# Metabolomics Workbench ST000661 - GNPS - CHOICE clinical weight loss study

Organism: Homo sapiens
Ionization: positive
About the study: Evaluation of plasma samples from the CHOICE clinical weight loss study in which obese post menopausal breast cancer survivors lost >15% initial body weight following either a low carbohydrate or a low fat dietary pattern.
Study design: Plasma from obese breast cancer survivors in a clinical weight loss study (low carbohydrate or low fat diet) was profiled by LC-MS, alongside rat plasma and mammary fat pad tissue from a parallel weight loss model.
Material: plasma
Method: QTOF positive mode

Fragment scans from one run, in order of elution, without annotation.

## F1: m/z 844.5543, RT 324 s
|Ion m/z|Int.|
|:-:|:-:|
|59.0614|4|
|162.9567|18|
|184.0734|20|
|264.2583|10|
|503.3051|7|
|517.2344|4|
|548.2763|4|
|629.3130|20|
|661.4479|12|
|661.4850|100|
|661.5131|23|
|664.4734|4|
|742.4316|13|
|785.4317|31|
|785.4706|53|
|785.4913|4|
|785.5074|22|
|826.6119|9|

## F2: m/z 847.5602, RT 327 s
|Ion m/z|Int.|
|:-:|:-:|
|184.0732|17|
|205.1603|2|
|219.1751|8|
|227.1119|1|
|334.1811|2|
|394.1970|2|
|444.2113|3|
|486.2134|2|
|552.3464|13|
|574.2570|12|
|606.2790|6|
|652.4721|3|
|664.5042|1|
|664.5496|3|
|664.5724|2|
|711.5464|5|
|718.4036|7|
|750.5477|3|
|770.5106|16|
|787.4542|3|
|787.5240|30|
|787.5756|2|
|788.4937|4|
|804.5586|14|
|817.5064|7|
|817.5739|3|
|830.5287|18|
|847.5620|100|

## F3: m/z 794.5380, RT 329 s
|Ion m/z|Int.|
|:-:|:-:|
|184.0738|5|
|311.3131|1|
|441.2278|2|
|529.4811|2|
|611.4639|18|
|699.2825|1|
|710.3130|2|
|712.5308|7|
|712.5547|3|
|735.4599|24|
|772.5396|2|
|792.0146|2|
|794.5303|100|

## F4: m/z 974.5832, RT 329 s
|Ion m/z|Int.|
|:-:|:-:|
|184.0732|12|
|780.5556|100|
|780.6286|3|
|974.5849|27|

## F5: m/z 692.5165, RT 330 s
|Ion m/z|Int.|
|:-:|:-:|
|86.0956|1|
|124.9974|2|
|184.0743|65|
|185.0771|10|
|186.0795|11|
|187.0763|2|
|356.9854|1|
|657.3467|3|
|692.5236|100|

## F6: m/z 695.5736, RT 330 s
|Ion m/z|Int.|
|:-:|:-:|
|184.0896|10|
|185.0790|4|
|512.4958|20|
|512.5266|5|
|579.5394|5|
|580.5384|100|
|636.4968|56|

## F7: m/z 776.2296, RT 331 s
|Ion m/z|Int.|
|:-:|:-:|
|73.0515|1|
|147.0671|2|
|184.0723|18|
|185.0757|7|
|207.0330|2|
|223.0720|8|
|265.0215|1|
|267.0015|10|
|281.0502|16|
|297.0809|1|
|341.0194|22|
|355.0734|34|
|371.1043|36|
|371.1272|2|
|389.1166|3|
|415.0376|9|
|429.0895|22|
|445.1203|17|
|503.1051|5|
|503.1228|4|
|519.1479|7|
|717.4592|14|
|730.5481|5|
|741.1743|5|
|752.5215|3|
|776.2373|100|

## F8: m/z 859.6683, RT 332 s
|Ion m/z|Int.|
|:-:|:-:|
|125.0014|1|
|184.0718|16|
|502.3305|4|
|506.2919|1|
|547.4620|4|
|714.5150|5|
|753.5279|2|
|762.0513|5|
|777.4998|1|
|777.5164|4|
|793.5141|2|
|828.2642|1|
|856.9444|11|
|859.6647|100|

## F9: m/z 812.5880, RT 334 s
|Ion m/z|Int.|
|:-:|:-:|
|125.0100|1|
|184.0733|20|
|450.2976|5|
|502.3304|9|
|547.4697|2|
|552.5059|3|
|569.4519|3|
|571.4724|2|
|584.3063|1|
|584.3260|1|
|618.1674|2|
|618.4769|1|
|627.5465|2|
|629.3870|1|
|693.4453|6|
|705.3738|1|
|727.5117|2|
|730.9548|1|
|752.1352|2|
|752.5212|20|
|753.4415|4|
|753.5244|3|
|754.5381|100|
|755.5512|1|
|794.5188|2|
|794.6039|1|
|809.8702|1|
|809.9375|3|

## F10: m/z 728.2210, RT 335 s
|Ion m/z|Int.|
|:-:|:-:|
|184.0719|100|
|184.0913|20|

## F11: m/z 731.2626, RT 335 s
|Ion m/z|Int.|
|:-:|:-:|
|125.0012|10|
|166.0638|2|
|184.0735|100|
|185.0788|10|
|728.2105|7|
|728.2844|3|

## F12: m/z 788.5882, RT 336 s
|Ion m/z|Int.|
|:-:|:-:|
|184.0743|20|
|594.4864|2|
|728.2120|2|
|729.4509|1|
|730.5413|100|
|788.5945|25|

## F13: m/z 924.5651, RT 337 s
|Ion m/z|Int.|
|:-:|:-:|
|184.0734|12|
|730.5403|100|
|924.5696|25|

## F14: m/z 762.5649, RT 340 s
|Ion m/z|Int.|
|:-:|:-:|
|125.0000|1|
|166.0619|1|
|184.0734|22|
|482.3220|1|
|502.3338|1|
|573.4852|5|
|579.4912|2|
|579.5106|1|
|621.4852|14|
|621.5323|1|
|703.4872|5|
|704.5121|2|
|704.5717|1|
|756.5564|5|
|760.1462|1|
|762.5590|100|

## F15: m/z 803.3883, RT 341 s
|Ion m/z|Int.|
|:-:|:-:|
|184.0738|2|
|203.1427|4|
|204.1474|2|
|219.1746|100|
|220.1782|79|
|221.1818|18|
|567.3671|2|
|598.4833|1|
|619.4731|3|
|620.4761|5|
|729.4799|2|
|730.4709|7|
|744.4600|4|
|785.5260|4|
|785.5634|2|
|786.5300|29|
|800.9886|2|

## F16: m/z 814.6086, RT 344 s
|Ion m/z|Int.|
|:-:|:-:|
|184.0730|15|
|609.4872|2|
|631.4710|11|
|755.4654|10|
|756.5544|100|
|814.6100|14|

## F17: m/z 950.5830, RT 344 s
|Ion m/z|Int.|
|:-:|:-:|
|184.0732|11|
|754.1694|1|
|756.5552|100|
|950.5845|26|

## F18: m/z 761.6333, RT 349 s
|Ion m/z|Int.|
|:-:|:-:|
|184.0737|35|
|185.0759|2|
|186.0797|1|
|478.3259|2|
|524.3080|2|
|525.3306|1|
|597.4913|1|
|598.4930|1|
|633.4271|1|
|682.4506|1|
|683.4538|2|
|687.2549|1|
|701.3656|1|
|703.5754|100|
|731.9985|1|

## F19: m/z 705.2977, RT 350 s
|Ion m/z|Int.|
|:-:|:-:|
|86.0984|2|
|125.0002|6|
|126.0066|1|
|184.0738|100|
|185.0768|26|
|186.0778|5|
|686.5671|7|
|687.5753|1|
|702.3495|1|
|702.3768|1|
|703.3511|2|

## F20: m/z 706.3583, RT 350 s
|Ion m/z|Int.|
|:-:|:-:|
|86.0985|3|
|125.0002|4|
|126.0033|1|
|184.0743|100|
|185.0777|28|
|186.0795|13|
|187.0811|2|
|687.5722|6|
|687.5976|2|
|704.3270|2|

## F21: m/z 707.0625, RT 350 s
|Ion m/z|Int.|
|:-:|:-:|
|86.0999|2|
|87.1017|1|
|124.9993|5|
|184.0731|100|
|185.0768|27|
|186.0790|24|
|187.0809|2|
|704.3475|3|

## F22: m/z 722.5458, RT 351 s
|Ion m/z|Int.|
|:-:|:-:|
|184.0775|3|
|185.0808|1|
|236.2409|1|
|264.2699|1|
|280.2534|1|
|280.2717|2|
|308.3011|2|
|462.8021|4|
|502.4989|8|
|520.5086|12|
|520.5534|1|
|581.5074|3|
|656.4505|1|
|664.4374|1|
|682.4467|4|
|693.0145|7|
|722.5505|100|

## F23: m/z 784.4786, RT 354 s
|Ion m/z|Int.|
|:-:|:-:|
|125.0004|4|
|184.0737|100|
|185.0765|28|
|186.0785|10|
|782.0939|5|
|782.5624|4|

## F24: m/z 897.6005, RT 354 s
|Ion m/z|Int.|
|:-:|:-:|
|124.9983|1|
|166.0619|2|
|184.0740|56|
|500.3191|2|
|504.3422|1|
|623.4857|2|
|701.3324|2|
|703.5775|100|
|800.5298|4|
|800.5588|5|
|806.5702|14|
|897.6070|31|

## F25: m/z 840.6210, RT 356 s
|Ion m/z|Int.|
|:-:|:-:|
|184.0733|19|
|782.5721|100|

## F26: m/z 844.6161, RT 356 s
|Ion m/z|Int.|
|:-:|:-:|
|162.9552|1|
|184.0754|9|
|185.0728|1|
|200.1941|1|
|236.2355|1|
|264.2683|15|
|408.2216|2|
|490.5092|1|
|502.4949|5|
|504.5104|3|
|520.5041|2|
|520.5252|3|
|599.5210|2|
|626.4005|2|
|627.5519|2|
|661.4224|3|
|661.4485|4|
|661.4695|4|
|682.5681|2|
|782.5509|3|
|782.5763|4|
|785.4634|24|
|785.5079|1|
|786.5865|7|
|804.5644|6|
|841.9164|1|
|841.9520|3|
|844.6198|100|

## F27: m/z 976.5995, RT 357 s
|Ion m/z|Int.|
|:-:|:-:|
|184.0732|11|
|782.5707|100|
|976.6016|22|

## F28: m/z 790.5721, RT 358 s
|Ion m/z|Int.|
|:-:|:-:|
|124.9993|1|
|184.0730|26|
|369.3528|7|
|404.3919|3|
|568.5054|7|
|607.4681|3|
|649.5043|3|
|692.5031|4|
|731.4604|3|
|732.5532|74|
|751.5770|3|
|752.5690|1|
|790.5712|100|

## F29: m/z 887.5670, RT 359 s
|Ion m/z|Int.|
|:-:|:-:|
|119.0890|1|
|184.0713|2|
|283.0173|6|
|285.0227|2|
|287.2288|2|
|341.3065|7|
|341.3283|1|
|565.3363|3|
|583.3261|2|
|605.5384|2|
|627.5351|100|
|883.1575|1|
|887.5591|79|

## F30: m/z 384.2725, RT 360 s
|Ion m/z|Int.|
|:-:|:-:|
|81.0730|1|
|104.1078|1|
|118.9220|5|
|119.0867|1|
|135.9226|1|
|136.9318|5|
|162.9470|37|
|184.0721|4|
|222.0168|11|
|262.2528|16|
|262.2822|1|
|366.2574|5|
|375.2724|28|
|384.2759|100|

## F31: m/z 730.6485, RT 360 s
|Ion m/z|Int.|
|:-:|:-:|
|86.0985|2|
|125.0004|5|
|184.0740|100|
|185.0765|30|
|712.5830|7|
|728.2765|5|

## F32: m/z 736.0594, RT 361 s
|Ion m/z|Int.|
|:-:|:-:|
|86.0978|2|
|125.0004|13|
|127.0065|1|
|166.0632|3|
|184.0741|100|
|185.0771|15|
|185.1681|2|
|186.0796|11|
|186.0998|1|
|187.0816|2|
|478.3264|2|
|496.3670|3|
|504.3500|1|
|522.5172|5|
|528.5064|3|
|528.5255|1|
|546.5231|3|
|549.4847|3|
|552.5529|2|
|676.5303|2|
|706.5067|2|
|732.5552|29|
|733.2716|2|
|734.5499|2|
|736.0629|36|

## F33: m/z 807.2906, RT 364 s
|Ion m/z|Int.|
|:-:|:-:|
|86.0988|3|
|125.0006|6|
|184.0740|100|
|185.0762|5|
|496.3413|1|
|804.0106|3|
|805.0076|2|

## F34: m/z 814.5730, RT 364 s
|Ion m/z|Int.|
|:-:|:-:|
|86.0984|1|
|125.0000|3|
|166.0684|1|
|184.0735|30|
|185.0762|2|
|186.0695|1|
|478.3456|1|
|625.5099|4|
|628.5370|1|
|630.5013|1|
|631.5219|1|
|673.5178|11|
|755.5125|4|
|806.5612|1|
|806.5753|3|
|806.5884|5|
|814.5735|100|

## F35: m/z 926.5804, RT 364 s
|Ion m/z|Int.|
|:-:|:-:|
|184.0736|14|
|730.2407|2|
|732.5541|100|
|926.5822|22|

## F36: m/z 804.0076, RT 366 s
|Ion m/z|Int.|
|:-:|:-:|
|125.0005|2|
|166.0639|4|
|184.0745|100|
|185.0741|3|
|185.0816|7|
|603.5394|4|
|782.5696|2|
|783.5695|11|
|801.0546|5|

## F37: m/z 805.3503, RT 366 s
|Ion m/z|Int.|
|:-:|:-:|
|86.0986|1|
|125.0017|3|
|184.0741|100|
|496.3360|2|
|550.3479|4|
|623.5055|3|
|676.9233|1|
|760.4504|2|
|780.5446|2|
|784.5736|2|
|786.5999|2|

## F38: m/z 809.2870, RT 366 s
|Ion m/z|Int.|
|:-:|:-:|
|86.0988|2|
|125.0010|6|
|184.0741|100|
|185.0770|23|
|186.0776|10|
|806.0123|4|
|806.0677|2|
|806.5739|2|
|807.0169|2|
|807.5748|3|

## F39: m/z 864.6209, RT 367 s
|Ion m/z|Int.|
|:-:|:-:|
|184.0742|14|
|522.5297|2|
|540.5378|4|
|806.5705|100|
|864.6279|10|

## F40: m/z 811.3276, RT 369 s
|Ion m/z|Int.|
|:-:|:-:|
|124.9986|10|
|184.0739|100|
|185.0771|26|
|186.0793|15|
|187.0790|12|
|526.3421|5|
|808.0286|6|

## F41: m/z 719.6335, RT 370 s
|Ion m/z|Int.|
|:-:|:-:|
|86.0974|2|
|125.0008|3|
|184.0739|100|
|185.0768|25|
|186.0788|11|
|701.5907|6|
|717.3311|1|

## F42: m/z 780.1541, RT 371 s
|Ion m/z|Int.|
|:-:|:-:|
|86.0995|2|
|98.9900|2|
|125.0006|22|
|166.0629|4|
|184.0736|100|
|184.8528|4|
|185.8245|1|
|185.9418|1|
|313.2761|2|
|419.2586|2|
|478.3269|8|
|496.3446|10|
|502.3182|5|
|520.3453|3|
|575.5121|9|
|575.5247|3|
|758.5660|93|
|759.5638|11|
|759.5881|13|
|759.6209|1|
|760.5668|14|
|760.6037|3|

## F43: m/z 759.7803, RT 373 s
|Ion m/z|Int.|
|:-:|:-:|
|60.0845|1|
|86.0988|5|
|87.1016|1|
|104.1085|1|
|125.0006|12|
|166.0631|2|
|184.0735|100|
|184.8562|8|
|184.9660|6|
|185.0753|34|
|185.8239|2|
|186.1944|1|
|478.3284|1|
|479.3337|1|
|496.3395|3|
|497.3431|5|
|502.3300|1|
|503.3334|2|
|576.5081|3|
|757.1694|17|

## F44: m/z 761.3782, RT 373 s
|Ion m/z|Int.|
|:-:|:-:|
|86.0986|3|
|87.1032|1|
|125.0005|9|
|126.0034|1|
|166.0623|2|
|184.0737|100|
|184.8564|2|
|184.9688|1|
|185.0761|37|
|186.0773|17|
|187.0829|1|
|496.3410|1|
|497.3415|2|
|503.3340|1|
|576.5020|2|
|758.1561|2|
|759.1999|2|
|759.5704|30|

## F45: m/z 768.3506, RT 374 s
|Ion m/z|Int.|
|:-:|:-:|
|184.0736|30|
|185.0797|5|
|626.5175|2|
|758.5710|46|
|759.5751|100|
|760.5743|45|

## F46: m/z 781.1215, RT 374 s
|Ion m/z|Int.|
|:-:|:-:|
|146.9815|8|
|184.0746|25|
|367.1941|4|
|441.2350|7|
|465.2520|3|
|575.5036|30|
|597.4850|100|
|597.5251|3|
|625.5134|15|
|721.4778|70|
|722.4739|5|
|722.4899|2|
|778.0550|8|

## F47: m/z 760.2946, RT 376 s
|Ion m/z|Int.|
|:-:|:-:|
|86.0988|3|
|125.0008|6|
|184.0743|100|
|185.0771|19|
|186.0778|2|
|757.1653|4|
|758.1700|1|

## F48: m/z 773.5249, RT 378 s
|Ion m/z|Int.|
|:-:|:-:|
|184.0735|26|
|195.0013|3|
|198.0874|2|
|385.2645|7|
|385.2922|2|
|386.2722|33|
|389.2590|16|
|773.5352|100|

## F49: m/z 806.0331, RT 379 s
|Ion m/z|Int.|
|:-:|:-:|
|184.0727|98|
|185.0760|2|
|504.3060|6|
|504.3377|6|
|746.4768|43|
|747.4965|33|
|747.5755|19|
|784.5844|100|
|785.5811|23|
|785.6010|10|

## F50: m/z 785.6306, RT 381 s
|Ion m/z|Int.|
|:-:|:-:|
|86.0988|3|
|125.0006|8|
|166.0630|1|
|184.0742|100|
|184.8554|2|
|185.0763|36|
|522.3574|1|
|523.3594|2|
|602.5240|1|
|783.0992|14|

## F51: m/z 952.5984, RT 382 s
|Ion m/z|Int.|
|:-:|:-:|
|184.0740|15|
|758.5709|100|
|952.5990|26|
